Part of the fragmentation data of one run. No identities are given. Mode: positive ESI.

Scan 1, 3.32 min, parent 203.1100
95.0158(25) | 134.0391(7) | 163.1153(6) | 203.1098(100)

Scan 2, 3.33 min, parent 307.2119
126.1280(16) | 153.0035(17) | 155.0195(10) | 171.0141(100) | 223.1173(7) |
239.1126(30) | 307.2132(17)

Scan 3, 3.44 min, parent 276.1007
168.9910(100) | 170.9706(4) | 175.0017(27) | 184.9858(59) | 239.1130(2) |
253.0844(68) | 276.1004(28)

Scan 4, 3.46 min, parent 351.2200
69.0450(5) | 90.9767(10) | 95.0493(6) | 122.0180(5) | 239.1787(6) |
333.1923(7) | 351.2151(100)

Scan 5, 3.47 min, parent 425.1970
90.9767(11) | 96.0501(6) | 112.0518(6) | 128.0320(7) | 242.2001(6) |
407.1843(27) | 422.4283(6) | 425.1973(100)

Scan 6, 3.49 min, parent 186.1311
61.0109(25) | 62.9902(8) | 71.0858(3) | 75.0264(16) | 77.0056(10) |
79.0213(51) | 81.0006(7) | 83.0856(4) | 89.0419(2) | 93.0368(52) |
95.0160(37) | 96.9954(4) | 107.0524(12) | 121.0682(6) | 127.0937(3) |
135.0837(2) | 145.1045(21) | 163.1151(100) | 164.1180(7) | 181.1255(6) |
186.1307(3)

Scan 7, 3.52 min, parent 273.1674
105.0701(3) | 154.8820(3) | 166.9955(25) | 173.0052(4) | 174.9333(3) |
182.9899(20) | 251.0901(18) | 273.1667(100)

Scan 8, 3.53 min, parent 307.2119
50.0521(2) | 67.0545(2) | 86.0972(3) | 126.1280(5) | 153.0039(11) |
155.0196(16) | 171.0140(100) | 172.0152(3) | 221.0829(3) | 221.1031(5) |
223.1198(6) | 239.1131(29) | 289.2072(3) | 307.2145(14)

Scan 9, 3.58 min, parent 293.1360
64.0700(3) | 235.0941(19) | 293.1359(100)

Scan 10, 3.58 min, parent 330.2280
51.0050(3) | 64.9777(5) | 66.9776(3) | 153.0036(17) | 155.0194(20) |
171.0140(100) | 221.1027(6) | 223.1191(8) | 239.1130(41) | 253.9858(4) |
307.2115(18) | 308.2156(4)

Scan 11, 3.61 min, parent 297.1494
50.0484(5) | 77.0056(9) | 95.0161(11) | 161.8189(7) | 279.0481(12) |
297.1486(100)

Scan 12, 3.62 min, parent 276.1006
168.9909(100) | 170.9697(9) | 175.0017(21) | 184.9860(54) | 185.9874(2) |
187.0016(3) | 253.0847(67) | 254.0843(3) | 271.0923(2) | 276.0999(28)

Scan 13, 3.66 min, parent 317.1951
140.1046(5) | 167.0191(5) | 171.0137(24) | 185.0297(43) | 295.0722(9) |
317.1948(100)

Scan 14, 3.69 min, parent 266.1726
52.9571(3) | 63.0835(3) | 65.9690(3) | 81.0771(3) | 123.0807(5) |
156.9908(5) | 175.0008(37) | 182.0231(8) | 192.9640(4) | 243.1012(25) |
244.1014(3) | 248.1058(4) | 266.1724(100)

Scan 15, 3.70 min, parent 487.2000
148.9772(26) | 172.9696(3) | 208.9809(15) | 222.9958(17) | 224.9767(3) |
275.0633(55) | 276.0653(3) | 293.0738(100) | 294.0753(8) | 487.1982(94)

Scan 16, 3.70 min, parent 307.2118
153.0033(14) | 155.0193(21) | 171.0141(100) | 172.0139(8) | 221.1032(7) |
223.1186(7) | 239.1130(33) | 240.1147(3)

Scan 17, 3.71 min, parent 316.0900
84.8717(4) | 105.0542(4) | 148.9771(21) | 185.0298(25) | 275.0631(7) |
293.0741(100) | 294.0755(8) | 316.0906(19)

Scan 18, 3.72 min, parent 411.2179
80.9479(2) | 133.0110(2) | 185.1214(2) | 388.0845(2) | 393.2070(21) |
411.2181(100)

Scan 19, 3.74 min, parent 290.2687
95.0495(3) | 106.0863(3) | 109.0647(2) | 118.0864(3) | 153.0035(14) |
154.0032(3) | 155.0192(21) | 156.0197(6) | 171.0140(100) | 172.0138(35) |
173.0106(15) | 223.1179(2) | 239.1134(12) | 240.1143(9) | 267.0592(2) |
272.2585(24) | 290.2689(66)

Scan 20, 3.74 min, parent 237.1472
81.0701(8) | 95.0855(11) | 101.9556(7) | 237.1469(100)

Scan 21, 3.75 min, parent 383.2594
64.9781(7) | 94.0091(6) | 103.9257(7) | 155.8414(6) | 242.9926(6) |
383.2603(100)

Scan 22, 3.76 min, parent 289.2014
90.9767(12) | 137.0088(3) | 153.0033(18) | 155.0191(20) | 171.0140(100) |
172.0138(6) | 175.0015(2) | 220.9349(3) | 221.1022(3) | 223.1186(5) |
239.1132(17) | 240.1144(2) | 272.2589(2)

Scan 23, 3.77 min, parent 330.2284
111.9539(2) | 136.9707(2) | 153.0036(15) | 155.0192(18) | 159.8287(2) |
171.0141(100) | 172.0145(5) | 192.2389(2) | 221.1028(10) | 223.1180(13) |
239.1129(54) | 240.1154(4) | 289.2003(3) | 307.2111(26)

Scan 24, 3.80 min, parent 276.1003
156.9910(2) | 166.9951(2) | 168.9909(100) | 170.9701(6) | 175.0016(26) |
184.9859(54) | 187.0018(4) | 253.0847(61) | 254.0858(3) | 271.0956(3) |
276.1003(28)

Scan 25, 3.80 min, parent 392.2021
53.9002(5) | 60.0308(5) | 60.9379(5) | 81.0148(6) | 140.9481(7) |
200.9996(13) | 214.9978(25) | 216.9942(33) | 217.8025(6) | 230.9941(15) |
232.9887(89) | 285.0930(100) | 286.0953(8) | 301.0873(12) | 369.1874(71) |
370.1883(10)

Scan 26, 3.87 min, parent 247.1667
55.9292(3) | 84.9599(8) | 109.1051(4) | 124.0871(100) | 156.9915(4) |
168.9844(6) | 173.0057(7) | 175.0016(89) | 193.0120(8) | 237.0839(4) |
243.1006(29) | 247.1692(17)

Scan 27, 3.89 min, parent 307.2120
153.0034(13) | 155.0190(14) | 171.0140(100) | 172.0141(6) | 221.1025(5) |
223.1180(7) | 239.1133(31) | 307.2130(12)

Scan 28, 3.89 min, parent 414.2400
58.9613(8) | 279.3282(12) | 333.2055(15) | 395.2227(21) | 396.2240(22) |
414.2353(100)

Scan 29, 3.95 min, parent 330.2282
137.0088(2) | 153.0032(15) | 155.0192(19) | 171.0141(100) | 172.0152(4) |
194.9359(2) | 207.1252(2) | 221.1016(7) | 223.1187(8) | 239.1129(36) |
307.2121(20)

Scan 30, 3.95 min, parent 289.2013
90.9767(14) | 137.0087(2) | 153.0034(18) | 155.0191(21) | 171.0141(100) |
172.0139(5) | 220.9353(5) | 221.1031(4) | 223.1182(5) | 239.1130(17)

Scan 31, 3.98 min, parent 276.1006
156.9907(3) | 168.9909(100) | 170.9703(10) | 175.0016(26) | 184.9858(63) |
187.0016(4) | 193.0112(2) | 202.9972(3) | 253.0845(59) | 254.0879(2) |
276.1008(22)

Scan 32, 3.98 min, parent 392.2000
103.9425(5) | 200.9993(12) | 214.9978(20) | 216.9948(34) | 221.1834(6) |
230.9934(13) | 232.9894(67) | 283.0964(7) | 285.0930(100) | 301.0880(27) |
369.1863(66) | 370.1890(7) | 392.1979(8)

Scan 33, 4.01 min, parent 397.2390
288.1647(3) | 343.9154(2) | 379.2288(17) | 397.2390(100)

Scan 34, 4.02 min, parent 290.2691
137.0084(3) | 153.0034(15) | 154.0036(5) | 155.0194(20) | 156.0191(6) |
157.0154(2) | 171.0141(100) | 172.0138(34) | 173.0103(15) | 239.1138(12) |
240.1143(8) | 272.2575(7) | 290.2689(18)

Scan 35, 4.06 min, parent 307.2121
126.1280(2) | 153.0036(13) | 155.0194(18) | 171.0142(100) | 172.0143(6) |
221.1030(6) | 223.1182(8) | 239.1134(30) | 240.1150(2) | 307.2132(13)

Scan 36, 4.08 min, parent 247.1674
57.0741(2) | 64.9775(3) | 65.9201(3) | 84.9599(7) | 124.0870(100) |
156.9911(6) | 161.0971(3) | 171.0141(18) | 172.0144(5) | 173.0069(6) |
175.0014(83) | 182.0214(3) | 193.0123(5) | 225.0432(7) | 243.0992(28) |
247.1699(6)

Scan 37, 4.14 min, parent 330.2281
153.0033(16) | 155.0194(17) | 171.0142(100) | 172.0152(6) | 221.1028(6) |
223.1174(7) | 239.1133(36) | 240.1162(2) | 307.2123(16)

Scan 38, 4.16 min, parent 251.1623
81.0704(7) | 109.0648(5) | 123.1169(6) | 155.0510(5) | 183.8985(7) |
251.1630(100)

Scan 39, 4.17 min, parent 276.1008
156.9913(5) | 168.9910(100) | 170.9702(8) | 175.0015(26) | 184.9860(57) |
187.0013(6) | 253.0850(65) | 254.0877(5) | 271.0953(2) | 276.1010(26)

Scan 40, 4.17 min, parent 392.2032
86.8845(5) | 137.1430(7) | 186.9648(5) | 200.9995(25) | 214.9985(30) |
216.9943(45) | 218.9738(7) | 230.9937(9) | 232.9893(94) | 251.0004(23) |
283.1001(9) | 285.0932(100) | 286.0950(6) | 301.0881(27) | 369.1882(71) |
370.1857(9)

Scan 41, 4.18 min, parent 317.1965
65.9095(5) | 66.0299(4) | 153.0035(6) | 155.0193(8) | 167.0196(10) |
169.0348(11) | 171.0141(45) | 185.0299(100) | 186.0302(10) | 221.1018(6) |
300.2891(6) | 317.1972(80)

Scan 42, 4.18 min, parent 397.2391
130.9160(2) | 379.2275(16) | 380.2317(2) | 397.2390(100)

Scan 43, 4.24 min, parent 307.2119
153.0034(13) | 155.0192(16) | 171.0142(100) | 172.0139(7) | 221.1014(7) |
223.1192(9) | 239.1131(40) | 240.1139(4) | 289.2021(3) | 307.2162(19)

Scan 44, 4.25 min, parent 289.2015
90.9768(6) | 137.0086(3) | 153.0036(17) | 155.0193(21) | 171.0142(100) |
172.0139(5) | 221.1030(3) | 223.1187(4) | 239.1132(15)

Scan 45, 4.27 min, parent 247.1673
84.9601(12) | 124.0871(100) | 125.0908(4) | 156.9913(6) | 171.0147(18) |
172.0150(4) | 173.0067(5) | 175.0016(94) | 193.0123(12) | 198.0185(6) |
225.0441(14) | 237.0824(5) | 243.1004(30) | 247.1695(13)

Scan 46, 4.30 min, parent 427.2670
54.0690(2) | 59.0498(3) | 69.0452(3) | 150.0656(4) | 233.1498(3) |
272.1758(3) | 279.1571(3) | 427.2656(100)

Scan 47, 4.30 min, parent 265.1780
95.0494(4) | 109.0646(5) | 112.0459(4) | 175.0016(5) | 207.1356(52) |
265.1773(100)

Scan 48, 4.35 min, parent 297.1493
77.9259(5) | 81.0698(7) | 95.0162(15) | 95.0852(10) | 185.0923(7) |
297.1452(100)

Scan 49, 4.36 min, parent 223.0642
67.0548(11) | 81.0700(13) | 118.0380(9) | 121.1013(15) | 147.1169(16) |
199.9966(21) | 209.9534(11) | 223.0630(100)

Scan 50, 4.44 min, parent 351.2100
51.9848(17) | 69.0450(29) | 69.0646(18) | 90.9767(30) | 93.0312(26) |
95.0158(27) | 154.0436(20) | 165.2047(21) | 178.0962(21) | 193.0840(29) |
263.1623(49) | 282.3215(25) | 305.3221(24) | 333.1981(35) | 334.1047(100)

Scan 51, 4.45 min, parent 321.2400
69.0517(4) | 321.2401(100)

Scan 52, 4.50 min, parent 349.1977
163.0091(4) | 257.8172(4) | 291.1561(4) | 340.1700(3) | 349.1989(100)

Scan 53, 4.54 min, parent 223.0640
53.0255(5) | 55.0042(6) | 73.0472(8) | 81.0700(10) | 82.9870(8) |
93.0700(13) | 109.1016(7) | 149.0956(7) | 155.0201(8) | 176.9817(8) |
199.9969(9) | 209.0117(10) | 223.0633(100)

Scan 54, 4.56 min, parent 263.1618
64.9778(21) | 214.2176(7) | 223.0639(7) | 225.0436(21) | 263.1625(100)

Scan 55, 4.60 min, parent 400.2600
117.8679(8) | 203.0966(7) | 283.3288(8) | 381.2455(14) | 382.2444(11) |
400.2556(100)

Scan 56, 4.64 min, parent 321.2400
122.9749(3) | 147.8220(3) | 221.9526(3) | 299.0618(4) | 321.2401(100)

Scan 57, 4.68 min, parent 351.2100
52.9611(11) | 55.0405(12) | 69.0452(19) | 93.0313(23) | 97.1045(15) |
136.0500(19) | 149.0570(20) | 149.0828(14) | 150.0656(16) | 163.0723(18) |
179.1045(17) | 193.0838(28) | 207.1019(17) | 249.1470(22) | 263.1255(15) |
263.1627(100) | 291.1573(25) | 305.1726(23) | 333.2033(62)

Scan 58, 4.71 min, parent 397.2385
303.2293(2) | 379.2282(12) | 379.3141(3) | 380.2319(2) | 397.2385(100)

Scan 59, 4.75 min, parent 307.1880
52.9484(5) | 80.9487(5) | 86.0968(7) | 171.0135(9) | 307.1874(100)

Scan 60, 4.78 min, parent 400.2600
61.9488(6) | 85.0376(6) | 105.9671(6) | 175.8111(8) | 185.9871(6) |
349.0198(7) | 382.2415(8) | 400.2559(100)

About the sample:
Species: Rattus
Instrument: Q Exactive
Preparation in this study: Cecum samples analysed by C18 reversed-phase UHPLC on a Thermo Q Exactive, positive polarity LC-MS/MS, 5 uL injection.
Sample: run type: standard; material: standard mix; method: C18 reversed-phase UHPLC, Q Exactive, positive mode
Study: SEED - Rat Cecum
